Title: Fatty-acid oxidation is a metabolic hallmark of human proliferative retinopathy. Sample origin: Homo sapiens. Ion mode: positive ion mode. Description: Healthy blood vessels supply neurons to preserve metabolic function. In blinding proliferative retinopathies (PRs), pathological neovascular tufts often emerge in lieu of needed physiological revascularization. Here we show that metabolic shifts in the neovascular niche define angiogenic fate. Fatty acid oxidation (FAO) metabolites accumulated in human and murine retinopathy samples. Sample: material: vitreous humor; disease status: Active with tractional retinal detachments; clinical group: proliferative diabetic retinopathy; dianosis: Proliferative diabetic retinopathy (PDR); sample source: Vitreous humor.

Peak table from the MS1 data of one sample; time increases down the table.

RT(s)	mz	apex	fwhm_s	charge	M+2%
242	258.054	3.8e5	10	-	-
242	163.060	2.4e5	3	-	-
242	79.021	1.5e5	153	-	-
242	131.045	1.5e5	12	-	-
242	206.066	3.6e5	4	-	-
242	250.093	2.4e5	10	-	-
242	310.130	1.7e5	8	-	-
243	151.168	6.1e5	9	1	-
243	190.107	2.7e5	18	-	-
243	188.055	1.8e5	5	-	-
243	201.077	9.6e5	8	1	6
243	219.081	4.9e5	8	-	-
243	186.079	3.0e5	7	-	-
243	347.083	2.5e5	8	-	-
244	202.071	5.6e5	14	1	-
244	172.097	2.6e5	15	-	-
244	219.079	2.1e5	10	-	-
245	343.094	6.4e5	14	-	-
245	162.055	5.6e5	16	-	-
245	331.040	1.7e5	13	-	-
245	336.053	1.6e5	24	-	-
245	219.083	6.6e5	7	-	-
245	642.515	1.7e5	9	-	-
245	170.970	1.5e5	25	-	-
246	160.050	3.9e5	10	-	-
246	235.082	2.5e5	11	-	-
246	446.054	2.2e5	33	-	-
246	342.098	2.1e5	10	-	-
246	178.080	2.2e5	10	-	-
246	204.123	1.9e5	7	-	-
246	318.118	1.6e5	11	-	-
246	177.043	1.6e5	21	-	-
247	209.050	4.3e5	5	-	-
247	230.102	2.0e5	21	-	-
247	272.113	1.8e5	13	-	-
247	125.035	1.8e6	5	-	-
247	349.050	8.5e5	13	-	-
247	338.050	3.1e5	33	-	-
247	144.044	1.5e5	15	-	-
248	121.040	1.7e5	9	-	-
248	371.032	1.5e5	10	-	-
248	220.085	1.6e6	9	1	-
248	132.044	6.9e5	9	-	-
248	217.107	6.2e5	14	-	-
248	219.456	2.4e5	9	-	-
248	431.174	1.6e5	10	-	-
248	218.721	1.6e5	8	-	-
248	80.948	1.5e5	20	-	-
248	122.096	1.4e5	3	-	-
249	223.071	5.0e5	12	-	-
249	348.054	2.5e5	13	-	-
249	159.030	2.4e5	13	-	-
249	137.060	1.7e5	17	-	-
249	153.091	1.6e5	2	-	-
249	157.049	1.6e5	12	-	-
249	165.076	1.5e5	6	-	-
249	94.065	1.4e5	7	-	-
249	340.047	2.7e5	33	-	-
249	216.159	2.5e5	19	-	-
249	133.061	2.2e5	7	-	-
249	219.096	2.0e5	9	-	-
250	245.085	2.7e5	13	-	-
250	147.055	2.1e5	9	-	-
251	86.060	8.0e5	9	-	-
251	245.070	6.0e5	9	-	-
251	209.060	3.7e5	12	-	-
251	147.076	3.7e5	8	-	-
251	628.499	3.2e5	9	-	-
251	179.041	2.1e5	16	-	-
251	225.050	2.1e5	13	-	-
251	209.062	2.0e5	12	-	-
251	197.056	2.0e5	12	-	-
251	125.034	2.1e6	6	-	-
251	115.050	5.1e5	8	-	-
251	614.483	2.3e5	17	-	-
251	358.149	1.9e5	11	-	-
251	145.069	1.5e5	13	-	-
252	246.074	6.1e5	14	-	-
252	271.073	2.8e5	14	-	-
252	323.054	1.9e5	12	-	-
252	219.174	1.7e5	21	-	-
252	283.033	1.7e5	5	-	-
252	214.084	1.4e5	9	-	-
252	259.092	8.5e5	12	-	-
252	227.212	6.6e5	13	-	-
252	430.171	6.2e5	13	-	-
252	192.048	3.7e5	13	-	-
252	166.050	2.2e5	10	-	-
252	165.091	1.9e5	21	-	-
252	245.513	1.8e5	14	-	-
252	395.133	1.4e5	4	-	-
253	167.045	1.2e6	13	-	-
253	204.087	1.0e6	12	-	-
253	118.086	7.8e5	9	-	-
253	270.217	4.6e5	13	-	-
253	181.061	3.0e5	13	-	-
253	156.042	2.3e5	12	-	-
253	141.066	2.3e5	14	-	-
253	163.050	1.7e5	11	-	-
253	209.400	1.4e5	13	-	-
